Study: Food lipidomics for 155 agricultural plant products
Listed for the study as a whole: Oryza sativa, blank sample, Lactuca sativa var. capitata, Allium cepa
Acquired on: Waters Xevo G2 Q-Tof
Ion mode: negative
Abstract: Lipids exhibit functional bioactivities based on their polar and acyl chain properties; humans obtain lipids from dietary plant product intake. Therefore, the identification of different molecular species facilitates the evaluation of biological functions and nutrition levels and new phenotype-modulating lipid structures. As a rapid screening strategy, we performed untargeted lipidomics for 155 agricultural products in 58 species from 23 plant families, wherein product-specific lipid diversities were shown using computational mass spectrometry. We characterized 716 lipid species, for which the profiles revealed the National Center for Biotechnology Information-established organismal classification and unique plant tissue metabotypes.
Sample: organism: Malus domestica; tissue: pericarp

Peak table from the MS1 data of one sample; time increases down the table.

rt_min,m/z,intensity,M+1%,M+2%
11.67,159.977,3.9e2,-,-
11.67,115.005,2.3e2,-,-
11.68,197.810,2.6e2,-,-
11.70,162.891,1.5e2,-,-
11.70,695.482,1.1e2,-,-
11.71,157.928,1.3e2,-,-
11.71,134.038,4.1e2,-,-
11.71,146.966,3.7e2,-,-
11.71,157.054,1.5e2,-,-
11.71,133.016,6.1e2,-,-
11.71,195.811,2.0e2,-,-
11.72,134.900,2.2e2,-,-
11.72,344.188,1.5e2,-,-
11.73,119.946,1.2e2,-,-
11.73,195.815,2.1e2,-,-
11.73,121.041,1.2e2,-,-
11.74,106.041,2.0e2,-,-
11.75,219.852,2.2e2,-,-
11.75,324.967,1.1e2,-,-
11.76,219.846,3.0e2,-,-
11.76,158.969,2.2e2,-,-
11.76,696.469,1.7e2,-,-
11.76,146.966,6.1e2,-,-
11.76,123.055,1.8e2,-,-
11.76,107.027,1.2e2,-,-
11.77,344.189,2.0e2,-,-
11.78,187.946,2.0e2,-,-
11.78,257.817,1.3e2,-,-
11.78,180.859,1.4e2,-,-
11.78,119.947,1.2e2,-,-
11.79,221.844,2.6e2,-,-
11.79,120.063,1.4e2,-,-
11.79,754.429,2.5e2,-,-
11.80,319.231,1.6e2,-,-
11.80,695.469,1.2e2,-,-
11.80,133.016,5.4e2,-,-
11.80,669.473,4.3e2,-,-
11.80,199.802,1.7e2,-,-
11.81,133.012,4.0e2,-,-
11.82,243.896,1.1e2,-,-
